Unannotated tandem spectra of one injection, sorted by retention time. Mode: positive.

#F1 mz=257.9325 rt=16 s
241.3041 100
149.9923 46
234.9482 25
141.0385 23
240.1281 18
88.0587 17
198.0236 16
150.9646 12
181.2103 12
185.8910 11
214.8439 9
204.7592 7
116.0042 6
189.8438 6
67.0757 6
62.9906 6
196.0959 6
163.0872 6
89.0015 6
135.8347 5
131.9322 5

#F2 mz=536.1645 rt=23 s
281.0512 100
299.0620 57
415.0353 46
149.0449 43
344.9774 15
326.9655 14
221.0836 14
147.0646 13
341.0179 13
223.0623 11
405.1856 7
290.3492 7
381.3632 6
374.8865 6
471.5522 6
143.0280 6
428.0407 6
103.9345 6
208.9107 5
421.4921 5
138.0242 5

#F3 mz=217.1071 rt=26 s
155.0015 100
199.1915 70
172.8844 55
200.1322 29
147.0864 27
127.0710 12
200.7744 9
157.9453 7
110.8975 7
155.8703 5
120.8797 5

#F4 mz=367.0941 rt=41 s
308.9680 100
340.2193 65
349.3646 36
307.0407 20
301.1337 13
293.1541 12
164.9710 11
285.0446 10
269.2979 9
237.2093 9
295.1675 7
251.1837 6
227.8625 6
305.0165 6
281.0111 5
209.0197 5
117.0872 5
321.0837 4
175.1095 4
313.3458 4
335.1990 3

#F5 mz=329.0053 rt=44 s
252.9712 100
251.0458 25
174.9660 22
311.1873 19
310.3651 18
209.1655 13
176.9488 9
197.1763 9
247.0088 6
269.0216 6
99.1072 5
218.0737 5
185.0012 4
179.1501 4
155.1017 3
263.0302 3

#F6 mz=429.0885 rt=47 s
340.9895 100
318.8352 57
129.0542 12
411.2758 11
425.1127 10
359.0223 9
208.9379 7
342.0334 6
275.1665 5
402.0878 5
365.3744 5
244.0322 4
288.2417 4
369.8706 3
199.1647 3
204.2207 3
319.9313 3

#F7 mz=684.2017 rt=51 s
429.2142 100
341.1261 16
355.1136 15
499.5493 6
613.1848 4
445.2954 4
666.6647 3

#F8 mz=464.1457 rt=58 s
447.2370 100
446.2725 26
445.4314 25
422.3028 16
300.9315 15
421.1838 15
419.2740 14
173.1775 12
221.0895 10
270.2112 10
343.0723 8
310.2494 8
428.3137 8
339.1700 7
403.9655 6
358.1362 6
210.9819 5
434.2014 4
386.4329 4
123.0314 4

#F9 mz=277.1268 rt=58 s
259.1639 100
219.2151 33
231.0829 19
247.1438 17
203.2247 12
195.1608 12
185.1066 11
235.1046 11
230.0945 8
183.0343 8
161.0034 6
93.0255 5
99.0193 4

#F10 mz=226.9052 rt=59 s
209.1736 100
191.1796 39
169.0793 22
168.1215 18
167.0255 17
99.1112 15
130.9099 14
170.0737 14
114.0364 13
184.1562 13
126.0172 11
192.2309 9
146.9420 9
111.0056 7
95.0772 7
207.9599 6
69.0873 6

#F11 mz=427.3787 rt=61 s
269.1204 100
128.9724 28
287.1366 27
315.3273 21
203.0966 12
328.9007 12
297.2587 10
185.1135 9
409.4377 7
349.1953 7
267.3050 7
99.0539 6
309.0835 5
408.7939 4
306.8865 3
110.9574 3
101.0542 3

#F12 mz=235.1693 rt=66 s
217.2750 100
179.1503 36
138.0990 25
175.0154 22
163.1328 19
93.1246 19
98.9804 18
113.0498 12
207.1278 9
135.1320 8
129.1491 5

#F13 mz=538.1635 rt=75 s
521.1193 100
505.2526 42
494.1002 16
298.9268 14
283.0411 11
478.4230 9
300.1159 9
280.9510 8
417.1593 6
434.1593 4
235.0882 3
282.0141 3
333.3878 3
472.7082 3

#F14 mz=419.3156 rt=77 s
401.0683 100
402.1241 77
126.9222 71
276.1122 62
322.3266 54
359.1700 47
117.0502 37
376.9631 29
173.1110 29
85.0891 28
357.0842 24
334.9140 24
272.0853 23
285.1835 21
349.1849 16
251.0649 12
375.1149 12
123.0098 9
213.0286 8
166.9644 7

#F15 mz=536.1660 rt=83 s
281.0508 100
299.0611 47
415.0371 43
149.0445 40
221.0833 14
147.0656 14
341.0164 14
344.9775 10
381.9213 7
319.7560 7
128.0294 6
101.0833 5
227.0687 5

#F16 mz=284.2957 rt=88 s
267.2761 100
249.2831 64
266.1848 42
242.1284 19
220.9261 15
136.1062 13
238.9479 11
223.0245 10
137.1550 7
243.2045 7
267.9680 7
112.0418 6
244.0537 6
210.1843 6
247.0758 6
123.1085 6
248.2600 5
111.0768 5
101.0339 4
212.9893 4
224.0399 4
150.1463 4

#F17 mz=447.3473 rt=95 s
431.2830 100
289.1536 74
307.1162 36
85.1132 26
141.0848 26
99.1110 14
388.6902 14
387.0201 13
428.9553 12
281.3383 7
403.0367 6
347.0049 6
113.1132 6
432.1698 6
112.0731 6
430.2923 5
358.2781 5
83.0645 5
287.2218 4
328.9074 4
307.9427 4
148.9651 4

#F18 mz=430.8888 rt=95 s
320.9006 100
318.9673 28
343.0700 28
342.0936 17
209.0121 14
386.8776 14
413.1651 14
395.2931 8
371.0536 8
310.1360 7
322.0186 7
327.3126 6
291.2154 6
371.8633 5
149.0816 4
355.2401 3

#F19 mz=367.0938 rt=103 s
340.2166 100
309.1450 69
349.1411 69
171.2141 22
307.1413 19
205.2568 16
305.2986 15
137.1530 10
123.1343 9
265.2518 9
350.0963 9
291.2122 8
206.9644 7
256.9985 6
266.8939 6
343.8609 5
341.0100 5
209.2610 5
346.9131 4
109.0906 4
323.2546 4
226.0419 4

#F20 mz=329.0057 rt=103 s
253.0032 100
251.0085 45
311.1676 15
175.0002 13
312.2502 7
269.0907 5
189.0967 4
254.2741 4
194.1337 3
247.1100 3

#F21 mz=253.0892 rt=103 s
235.1551 100
192.9872 36
125.0006 22
176.9716 21
195.1163 20
206.9766 20
217.1669 19
211.0452 15
155.1351 9
197.0781 8
59.0764 7
153.0033 6
165.1535 5
138.1572 5
167.1519 5
225.1553 5
169.1153 4
239.1745 3

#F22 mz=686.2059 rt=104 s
431.0687 100
429.1374 49
430.0991 38
357.2546 20
355.0925 15
299.1149 14
343.0367 14
355.9436 8
470.4449 7
668.0477 7
570.6993 6
655.8389 6
642.5533 5
341.0356 3

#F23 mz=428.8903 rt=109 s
341.0807 100
318.9071 88
270.1476 40
269.2372 16
368.8530 11
411.2133 10
359.1550 9
129.0079 9
287.0356 9
209.0107 8
403.4286 7
385.1891 7
371.1432 6
306.9765 5
281.9967 5
288.2662 4
299.2863 4
308.2694 4
331.1532 4
401.9619 3
352.9693 3
372.0625 3

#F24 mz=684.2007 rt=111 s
429.1085 100
355.1985 21
341.1427 10
481.9970 9
445.2608 7
544.2065 5
668.3176 4
591.6199 4
562.1031 4

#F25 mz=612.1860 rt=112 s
357.1136 100
355.1646 34
580.7773 17
595.2880 15
356.1133 14
603.8719 10
569.9864 8
430.0874 7
537.4280 7
373.2122 7
526.9947 7
252.0742 5
528.1470 5
284.9299 5
541.3206 4
221.0185 4

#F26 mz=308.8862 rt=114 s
291.3051 100
267.3200 22
273.3405 16
219.2598 15
121.0268 10
198.2384 9
235.1295 7
164.8412 6
265.0858 6
264.1505 4
247.2673 4
139.1230 4
117.0851 3

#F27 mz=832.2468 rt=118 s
355.0798 100
745.6418 35
281.2241 14
368.9695 8
727.7035 6
587.9148 6
300.0982 4
692.3661 4
283.3499 4

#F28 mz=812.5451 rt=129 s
627.6325 100
725.6392 34
605.7051 17
207.8776 14
454.3594 6
680.6070 6
591.6971 6
714.6292 5
766.0812 5
628.2750 4
804.4976 4
726.6358 3

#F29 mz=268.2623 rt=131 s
209.2131 100
232.0653 52
170.1704 49
252.2067 43
226.2007 38
135.0060 33
206.9594 32
224.1238 29
122.1358 27
97.0800 26
114.1354 22
180.2060 20
197.0981 19
95.0618 18
115.1146 10

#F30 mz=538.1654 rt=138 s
521.2702 100
505.2389 30
283.1694 24
520.0083 20
281.1199 13
441.0407 6
298.9295 4

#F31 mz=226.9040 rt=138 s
209.1630 100
208.2040 39
169.1045 25
210.2488 16
198.0817 12
181.0969 11
143.9990 9
167.0146 7
120.9286 6
143.0913 6
123.0771 5

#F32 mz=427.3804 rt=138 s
269.1980 100
315.2348 23
287.2501 16
408.9033 13
185.1076 12
128.9194 10
328.9776 7
411.0180 7
333.2410 4
255.0478 3

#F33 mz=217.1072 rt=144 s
173.1055 100
199.0717 90
155.1026 73
129.0338 15
158.1038 11
114.0971 9
200.1453 9
157.0776 6

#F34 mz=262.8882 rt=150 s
164.9204 100
262.8878 35
142.9385 28
245.2279 4
220.8891 3

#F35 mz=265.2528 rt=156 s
247.2642 100
206.1957 61
247.9761 16
149.1308 11
151.1021 10
111.1390 8
95.0303 6
207.1159 6
165.0240 5
225.0086 5
191.1754 5
169.0488 5
167.0810 4
109.0997 4
175.0614 4
135.0990 3
195.1952 3

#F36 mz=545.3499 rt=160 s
536.7753 100
527.3546 78
528.4654 50
509.5484 23
488.9238 22
373.1597 14
429.0954 13
483.4146 10
465.2532 10
501.3370 9
351.1532 8
280.1782 8
393.0012 8
482.1906 7
365.1003 7
418.0823 6
458.9202 6
278.8492 5
271.3231 5
358.9436 5
140.9077 5
455.3430 5

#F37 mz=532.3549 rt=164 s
375.1722 100
431.2348 30
376.1754 18
319.1095 18
432.2384 7
487.2977 4

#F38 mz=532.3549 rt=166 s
487.3799 100
431.4023 64
488.1636 28
432.3173 9
375.3922 6

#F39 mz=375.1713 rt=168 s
319.1092 100
375.1721 58
263.0467 46

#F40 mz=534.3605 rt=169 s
377.1783 100
433.2403 96
376.1752 74
489.3032 48
432.2371 47
375.1734 16
534.3616 9
488.2993 5
431.2358 5
243.0277 3

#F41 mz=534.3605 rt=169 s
489.3783 100
488.4217 62
433.3306 19
432.3375 18
487.4789 6
431.3582 4

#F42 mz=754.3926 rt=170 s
268.0618 100
737.4927 18
736.4218 14
719.4667 9
709.3995 7
742.8298 4
718.5308 4
267.2548 4
266.1934 4

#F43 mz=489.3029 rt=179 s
377.1781 100
376.1753 61
433.2410 34
375.1709 9
432.2388 8
321.1146 8
320.1119 7

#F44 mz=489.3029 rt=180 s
433.3094 100
432.3475 31
377.2280 13
376.2114 7
431.4494 3

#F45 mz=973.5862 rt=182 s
487.3135 100
375.1783 61
431.2512 50
319.1045 12
263.0035 9

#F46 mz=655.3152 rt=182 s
543.1910 100
599.2533 85
369.1827 48
313.1200 30
655.3157 24
487.1288 13
283.1093 11
181.0262 11

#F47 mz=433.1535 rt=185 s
377.1867 100
376.2510 26
416.2885 13
321.0109 10
279.0789 9
415.2979 7
244.9674 4
223.1242 3

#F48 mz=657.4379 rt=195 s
601.2587 100
545.1964 78
544.1943 40
600.2556 20
370.1858 20
371.1888 19
171.1492 15
314.1233 14
369.1834 13
315.1248 9
313.1205 8
489.1316 7
375.1494 7
181.0260 6
488.1301 6
543.1909 5
284.1138 4
283.1096 3

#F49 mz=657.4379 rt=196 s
601.3351 100
171.0555 51
600.3328 21
545.3447 9
544.2560 4
575.2149 4
531.3722 3

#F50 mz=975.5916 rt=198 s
487.4791 100
488.4211 86
375.2851 57
531.4501 53
376.2303 51
432.3696 49
489.4885 43
433.2711 37
431.3242 33
377.1999 18
893.5044 17
320.2543 16
765.5451 16
649.5241 16
319.1576 13
845.6816 12
957.5234 10
529.5638 9
467.3506 9
668.5436 9
727.4745 8
883.6023 7

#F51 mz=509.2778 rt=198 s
509.2794 100
453.2173 19
454.2211 5
397.1549 1

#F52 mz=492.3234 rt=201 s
475.3426 100
474.4440 34
437.4028 33
436.4443 22
454.1141 5
455.4252 4
447.9579 4
456.5539 4
460.2977 3

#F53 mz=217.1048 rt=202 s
199.1384 100
173.0660 86
200.1792 80
155.1024 76
157.1057 29
189.1924 27
145.0217 26
159.1060 13
197.1293 9
131.0491 7
175.1608 6
85.0327 5

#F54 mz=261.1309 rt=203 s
243.1162 100
216.0845 66
244.1953 57
159.0206 41
161.0845 40
156.1087 32
176.0285 28
186.0877 27
170.0439 26
217.1039 24
151.1907 23
133.0870 20
114.9426 16
147.1691 16
233.1198 15
116.0125 14
205.0327 13
231.0350 13
140.0036 9
219.2173 9
202.9681 8
227.0794 7

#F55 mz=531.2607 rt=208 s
513.2869 100
486.6612 67
522.5733 53
521.8265 43
488.1909 40
513.9454 38
521.0132 31
425.4027 31
133.0064 19
487.4203 19
478.3315 19
515.3195 17
511.0457 13
468.1331 13
447.2644 11
511.9464 11
472.5446 10
499.2773 9
349.0753 8
283.0543 7
473.5309 7
393.0032 7

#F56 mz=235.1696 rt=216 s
217.1743 100
179.1014 17
147.1839 17
187.1027 13
131.1444 13
103.0962 9
149.1718 8
145.1102 7
207.1696 7
191.8933 6
219.1599 4
167.0638 4
202.1362 4
177.2264 4
139.1133 4

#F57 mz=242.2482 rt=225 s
242.2478 100
224.1263 2
107.9784 1
108.9094 1

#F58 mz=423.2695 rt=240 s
365.1569 100
405.1269 46
347.2874 42
323.0908 18
329.2910 18
363.2295 16
414.6963 15
405.9501 15
395.3794 14
139.0327 14
295.2087 13
231.1472 12
387.0321 11
341.3380 11
153.1756 10
366.0305 10
349.2075 10
335.3437 9
311.1871 9
407.4247 8
303.3553 8
324.2313 8

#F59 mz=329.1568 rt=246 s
255.1366 100
197.0746 69
183.0462 32
136.9794 29
253.0761 29
269.1752 18
311.3656 14
181.0263 13
195.0763 13
122.9597 11
251.1049 11
312.3382 10
139.1450 7
175.0148 5
211.1458 4
239.1694 4
283.3555 4
137.9400 4
176.9825 4
271.2459 4
310.7181 3
171.0948 3

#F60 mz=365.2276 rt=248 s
174.1196 100
347.3215 67
320.2465 22
348.2370 17
305.1859 14
232.1667 13
249.2372 10
264.2784 10
329.2223 9
250.1736 9
335.2445 8
277.2164 8
123.0815 8
169.1825 8
312.1901 7
95.8612 7
197.2452 7
321.1210 6
99.1298 6
111.0738 5
337.1998 5
287.2378 5

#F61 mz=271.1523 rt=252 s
197.0516 100
253.1609 34
225.1378 32
137.0701 29
139.0417 29
113.0307 19
171.0301 18
156.1091 16
183.0798 12
138.0773 12
123.0414 12
124.9642 11
74.0481 11
181.0502 10
256.1515 8
153.0379 8
211.1801 8
179.0768 5
254.1602 5
100.1013 5
155.0648 5
163.0657 4

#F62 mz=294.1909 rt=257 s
277.2325 100
276.2548 100
231.0978 25
259.2681 18
220.1826 13
122.9335 13
210.2544 12
184.2052 11
236.1507 10
99.1083 7
170.1290 7
196.2214 6
101.0578 6
181.0614 6
182.2048 5
140.1471 5
172.0821 4
142.0241 4
250.2542 4
149.1180 4
224.2755 4
198.1278 4

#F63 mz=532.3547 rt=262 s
375.1719 100
431.2341 89
487.2969 31
532.3542 5
319.1082 5

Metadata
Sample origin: Homo sapiens
Instrument: LTQ Orbitrap Velos
Treatment: MERS-CoV expressing RFP infection
Time: 12 hours
Method: lipidomics, positive mode
Material: Calu-3 2B4 cells
Title: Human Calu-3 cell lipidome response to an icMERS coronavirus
